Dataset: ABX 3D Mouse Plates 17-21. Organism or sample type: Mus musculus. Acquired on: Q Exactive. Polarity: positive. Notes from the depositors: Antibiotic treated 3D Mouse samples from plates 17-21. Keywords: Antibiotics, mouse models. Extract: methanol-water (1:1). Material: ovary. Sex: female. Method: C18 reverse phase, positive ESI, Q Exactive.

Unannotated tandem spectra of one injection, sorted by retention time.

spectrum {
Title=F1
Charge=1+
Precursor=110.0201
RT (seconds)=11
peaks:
69.9343,10 | 70.9421,4 | 72.9375,8 | 77.9990,13 | 87.0042,100 | 88.0045,7 | 96.0093,9 | 105.0032,3
}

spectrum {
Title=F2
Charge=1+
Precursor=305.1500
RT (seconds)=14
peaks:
90.9764,5 | 106.9507,10 | 122.9246,100 | 153.8966,5 | 169.9859,67 | 191.0766,6 | 197.9516,8 | 237.0298,7 | 237.0702,8
}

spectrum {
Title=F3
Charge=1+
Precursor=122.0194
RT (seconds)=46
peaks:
55.9349,1 | 60.9869,3 | 62.9294,5 | 71.9296,1 | 72.9375,18 | 78.9972,4 | 79.0180,1 | 80.9307,1 | 80.9452,2 | 84.9599,2 |
90.9478,6 | 97.0077,17 | 99.0033,5 | 99.9483,1 | 103.9556,1 | 104.0088,4 | 108.9582,1 | 113.9638,1 | 116.9665,4 | 120.0238,1 |
122.0193,100
}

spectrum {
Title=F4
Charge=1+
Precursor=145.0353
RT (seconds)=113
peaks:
62.9296,2 | 78.9973,3 | 84.9599,13 | 97.0077,6 | 104.0087,4 | 121.9660,10 | 122.0193,100 | 126.9555,4
}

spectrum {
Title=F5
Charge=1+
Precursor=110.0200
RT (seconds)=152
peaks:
67.0545,2 | 69.9343,7 | 72.9374,5 | 77.9989,16 | 87.0041,100 | 88.0043,8 | 90.9478,3 | 96.0093,9 | 97.0095,2
}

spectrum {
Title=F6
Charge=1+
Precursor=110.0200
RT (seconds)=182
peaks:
67.0550,5 | 69.9343,8 | 72.9377,6 | 77.9990,15 | 87.0042,100 | 88.0045,10 | 90.9480,2 | 96.0093,8 | 97.0099,2
}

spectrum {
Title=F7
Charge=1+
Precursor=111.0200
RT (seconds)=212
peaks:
55.0548,3 | 55.9349,2 | 60.0490,2 | 69.9343,29 | 70.9422,77 | 70.9582,42 | 76.0333,2 | 77.9991,9 | 87.0041,100 | 88.0044,44 |
88.9525,35 | 88.9687,15 | 89.0021,10 | 90.9479,3 | 91.0959,2 | 96.0094,4 | 97.0098,23 | 98.0071,3
}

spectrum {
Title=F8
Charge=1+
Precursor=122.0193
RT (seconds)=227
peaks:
55.9348,1 | 56.9653,10 | 60.9869,2 | 62.9294,6 | 70.0129,9 | 71.9406,1 | 72.9373,16 | 78.9972,7 | 79.0181,32 | 79.0545,1 |
80.9307,5 | 80.9453,3 | 80.9928,2 | 88.0231,13 | 90.9479,9 | 97.0078,19 | 98.9411,1 | 99.0032,3 | 100.0245,9 | 104.0086,2 |
113.9637,3 | 116.9661,5 | 122.0192,100
}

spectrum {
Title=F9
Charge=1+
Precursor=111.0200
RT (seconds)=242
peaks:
55.9350,3 | 69.9344,19 | 70.9422,44 | 70.9582,31 | 72.9374,2 | 77.9989,12 | 87.0041,90 | 88.0043,100 | 88.9525,15 | 88.9685,14 |
89.0020,18 | 90.9477,3 | 96.0092,7 | 97.0096,47 | 98.0072,9
}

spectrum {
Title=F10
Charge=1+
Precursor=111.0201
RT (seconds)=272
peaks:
55.9349,5 | 69.9343,17 | 70.9422,30 | 70.9582,40 | 77.9992,10 | 78.9992,3 | 87.0042,56 | 88.0044,100 | 88.9525,12 | 88.9684,13 |
89.0021,22 | 96.0098,6 | 97.0096,49 | 98.0073,10
}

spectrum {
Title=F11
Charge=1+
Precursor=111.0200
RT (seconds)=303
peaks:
55.9350,5 | 69.9344,17 | 70.9422,28 | 70.9582,35 | 72.9375,3 | 77.9990,12 | 78.9992,3 | 87.0042,68 | 88.0044,100 | 88.9525,9 |
88.9686,12 | 89.0021,18 | 90.9480,3 | 96.0094,6 | 97.0097,42 | 98.0072,9
}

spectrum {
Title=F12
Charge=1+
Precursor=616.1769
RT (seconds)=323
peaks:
236.9991,3 | 336.2207,3 | 357.7038,3 | 498.1501,13 | 557.1633,48 | 558.1677,19 | 616.1772,100
}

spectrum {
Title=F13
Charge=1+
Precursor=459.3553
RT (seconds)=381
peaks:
61.9543,4 | 84.9596,4 | 90.9764,4 | 139.8627,4 | 347.7551,5 | 417.2386,20 | 430.2277,5 | 459.3556,100
}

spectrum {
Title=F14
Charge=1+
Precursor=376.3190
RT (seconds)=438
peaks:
262.2792,3 | 280.8538,3 | 335.1667,7 | 376.3187,100
}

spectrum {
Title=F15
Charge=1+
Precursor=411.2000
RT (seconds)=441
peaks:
131.0002,38 | 140.9850,11 | 143.0002,25 | 145.0161,15 | 153.0210,13 | 157.0159,36 | 167.0367,42 | 169.0163,13 | 170.9954,10 | 171.0313,35 |
173.0110,10 | 174.9898,13 | 181.0523,36 | 183.0312,10 | 185.0114,28 | 189.0058,42 | 195.0681,34 | 199.0264,23 | 201.0060,29 | 203.0213,24 |
205.0538,10 | 209.0840,24 | 215.0210,50 | 229.0004,25 | 229.0375,35 | 231.0170,14 | 243.0162,33 | 243.0532,10 | 245.0329,10 | 257.0318,54 |
271.0474,25 | 299.0796,12 | 336.1708,28 | 337.1714,13 | 383.2099,14 | 411.2027,100
}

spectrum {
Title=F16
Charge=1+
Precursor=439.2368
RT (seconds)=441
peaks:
319.1943,100 | 320.1978,13 | 337.2049,95 | 338.2083,8 | 393.2302,14
}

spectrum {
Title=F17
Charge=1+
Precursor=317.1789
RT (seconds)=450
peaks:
56.9653,6 | 136.0757,1 | 146.1162,1 | 165.0900,1 | 317.1785,100
}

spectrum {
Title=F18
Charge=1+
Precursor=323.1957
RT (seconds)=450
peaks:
52.0176,5 | 120.0001,7 | 183.1293,7 | 222.9674,8 | 252.0896,29 | 265.0959,9 | 308.1533,14 | 323.2002,100
}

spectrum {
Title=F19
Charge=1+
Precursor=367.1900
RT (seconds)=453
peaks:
115.9639,4 | 116.9719,43 | 116.9843,21 | 131.0003,16 | 140.0004,11 | 143.0001,6 | 145.0161,16 | 155.0367,3 | 157.0158,6 | 158.9951,31 |
159.0315,5 | 167.0370,4 | 169.0531,3 | 170.9949,12 | 173.0106,45 | 174.9899,66 | 177.0057,41 | 181.0526,15 | 185.0107,11 | 187.0264,16 |
189.0055,59 | 191.0212,19 | 199.0268,6 | 201.0423,4 | 203.0214,11 | 213.0420,4 | 217.0375,4 | 285.1348,23 | 302.1512,4 | 303.1464,100 |
304.1491,13 | 321.1570,65 | 322.1592,4 | 326.1618,5 | 339.1675,20 | 344.1732,11
}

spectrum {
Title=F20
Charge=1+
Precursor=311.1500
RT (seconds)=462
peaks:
69.0701,4 | 131.0000,29 | 140.9846,5 | 143.0001,14 | 145.0159,7 | 153.0214,4 | 157.0158,14 | 158.9951,4 | 167.0366,4 | 170.9946,20 |
171.0315,5 | 174.9899,49 | 181.0524,14 | 185.0111,39 | 189.0056,100 | 195.0684,5 | 197.0457,4 | 199.0262,20 | 203.0211,38 | 209.0835,4 |
217.0375,4 | 225.0421,3 | 228.0867,4 | 236.0710,3 | 311.1500,4
}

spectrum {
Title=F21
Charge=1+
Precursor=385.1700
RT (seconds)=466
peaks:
57.9139,6 | 75.0721,6 | 131.0002,7 | 140.9843,26 | 143.0000,8 | 153.9936,6 | 157.0166,11 | 166.9990,8 | 169.0161,10 | 170.9957,26 |
174.9901,34 | 177.0212,8 | 184.0738,23 | 185.0108,12 | 186.9896,9 | 189.0057,100 | 191.0370,11 | 197.0098,8 | 203.0384,7 | 205.0154,8 |
207.0307,7 | 209.0113,11 | 211.0256,23 | 215.0212,14 | 223.0265,8 | 245.0813,7 | 251.0582,7 | 264.2678,7 | 289.0735,7 | 385.1682,97
}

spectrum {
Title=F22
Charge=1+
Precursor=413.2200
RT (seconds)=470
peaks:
116.9844,10 | 131.0004,22 | 140.9846,8 | 142.9998,7 | 145.0156,9 | 153.0212,20 | 157.0157,27 | 166.9859,34 | 167.0363,12 | 169.0163,9 |
171.0302,10 | 174.9898,10 | 181.0517,24 | 185.0113,10 | 189.0061,28 | 195.0679,30 | 203.0211,18 | 205.0002,10 | 213.0426,7 | 217.0359,9 |
223.0125,7 | 223.0994,8 | 231.0155,54 | 233.0317,7 | 233.0840,8 | 235.0997,9 | 241.0365,19 | 245.0322,84 | 259.0472,63 | 260.0511,7 |
273.0638,34 | 287.0778,8 | 301.0933,7 | 315.1108,7 | 338.1847,7 | 413.2236,100
}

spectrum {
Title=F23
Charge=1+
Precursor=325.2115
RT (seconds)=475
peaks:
59.9053,1 | 61.0820,1 | 73.0492,1 | 233.8998,2 | 254.2723,1 | 261.8949,7 | 325.2113,100
}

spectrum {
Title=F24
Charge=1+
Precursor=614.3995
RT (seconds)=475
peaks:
55.9351,15 | 72.9378,15 | 79.9515,3 | 89.9398,4 | 90.9480,11 | 108.9588,4 | 195.8135,3 | 201.0211,3 | 215.0355,3 | 251.2467,3 |
256.0752,4 | 262.0623,3 | 275.0727,11 | 277.0895,16 | 278.0963,13 | 289.0863,4 | 291.1030,4 | 293.1205,4 | 295.1005,4 | 332.1443,16 |
334.1591,100 | 335.1634,20
}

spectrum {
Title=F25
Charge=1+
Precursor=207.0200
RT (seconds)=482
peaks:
115.9641,100 | 116.9724,4 | 133.9746,28 | 156.9908,3 | 165.9911,7 | 184.0015,12
}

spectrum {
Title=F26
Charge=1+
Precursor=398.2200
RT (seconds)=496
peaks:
115.9642,12 | 118.9672,34 | 118.9801,28 | 120.9650,8 | 132.9957,23 | 147.0112,26 | 159.0116,22 | 160.9902,45 | 161.9930,8 | 172.9907,29 |
175.0059,86 | 176.9856,95 | 178.9858,8 | 179.0005,45 | 180.0039,7 | 183.0472,13 | 184.0735,25 | 187.0065,32 | 189.0218,28 | 191.0008,99 |
192.0028,22 | 193.0168,9 | 197.0644,9 | 201.0226,11 | 205.0168,25 | 211.0785,8 | 264.2685,12 | 315.1619,40 | 316.1654,21 | 333.1730,100 |
334.1752,56 | 335.1715,12 | 351.1841,63 | 352.1863,25 | 353.1818,21 | 369.1949,7
}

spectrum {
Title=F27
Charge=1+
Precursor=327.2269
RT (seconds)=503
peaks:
214.9700,3 | 235.8949,4 | 235.9595,5 | 263.8902,13 | 276.1551,3 | 285.2982,3 | 327.2266,100
}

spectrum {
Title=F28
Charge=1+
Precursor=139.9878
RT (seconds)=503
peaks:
57.9353,17 | 74.0967,8 | 98.9613,8 | 116.9718,100 | 139.9878,3
}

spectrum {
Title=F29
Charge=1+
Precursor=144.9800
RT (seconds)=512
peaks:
62.9295,20 | 103.9556,12 | 121.9662,100 | 144.9822,3
}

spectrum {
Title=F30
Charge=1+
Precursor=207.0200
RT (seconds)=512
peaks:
113.9638,2 | 115.9641,100 | 116.9726,4 | 133.9746,26 | 156.9908,3 | 165.9908,8 | 184.0016,12
}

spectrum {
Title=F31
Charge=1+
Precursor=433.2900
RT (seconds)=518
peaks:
188.1069,15 | 203.1182,30 | 205.8365,7 | 216.1404,61 | 231.1480,47 | 358.2328,7 | 375.2058,27 | 377.2222,32 | 433.2853,100
}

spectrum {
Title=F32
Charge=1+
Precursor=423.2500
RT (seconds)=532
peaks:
93.0700,5 | 116.9719,37 | 116.9845,19 | 131.0000,16 | 143.0000,8 | 145.0157,27 | 157.0159,6 | 158.9953,32 | 167.0357,12 | 170.9949,20 |
173.0109,62 | 174.9900,79 | 177.0056,53 | 181.0518,21 | 185.0102,28 | 185.0476,5 | 187.0261,32 | 189.0057,90 | 191.0216,22 | 195.0678,18 |
199.0263,24 | 201.0426,6 | 203.0213,29 | 213.0419,7 | 217.0366,8 | 223.0983,6 | 227.0587,6 | 243.0872,5 | 333.1318,18 | 341.1986,60 |
358.2132,5 | 359.2093,100 | 360.2142,15 | 369.1771,5 | 377.2194,57 | 395.2281,5
}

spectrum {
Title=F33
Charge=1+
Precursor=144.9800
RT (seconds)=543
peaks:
62.9295,18 | 103.9556,12 | 121.9661,100 | 144.9821,4
}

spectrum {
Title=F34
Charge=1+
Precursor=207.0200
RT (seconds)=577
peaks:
115.9641,100 | 133.9746,30 | 156.9906,3 | 165.9914,8 | 184.0020,14
}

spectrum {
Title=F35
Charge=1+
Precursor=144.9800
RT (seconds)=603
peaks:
62.9295,17 | 103.9557,12 | 121.9662,100 | 144.9819,4
}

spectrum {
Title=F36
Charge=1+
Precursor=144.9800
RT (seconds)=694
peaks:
62.9295,18 | 103.9556,12 | 121.9662,100 | 122.9697,2 | 144.9822,3
}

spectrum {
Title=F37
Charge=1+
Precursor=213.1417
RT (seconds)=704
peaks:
129.0482,23 | 131.0277,8 | 145.0428,45 | 179.0999,5 | 195.1312,24 | 197.1108,12 | 213.1420,100
}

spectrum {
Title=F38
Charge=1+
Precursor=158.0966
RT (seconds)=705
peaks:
58.0657,1 | 62.9296,8 | 71.0860,1 | 76.9333,2 | 90.9767,59 | 100.0753,1 | 102.0915,8 | 103.9557,2 | 116.9720,2 | 117.9595,9 |
121.9661,23 | 135.9818,38 | 139.0682,8 | 141.0478,2 | 158.0966,100
}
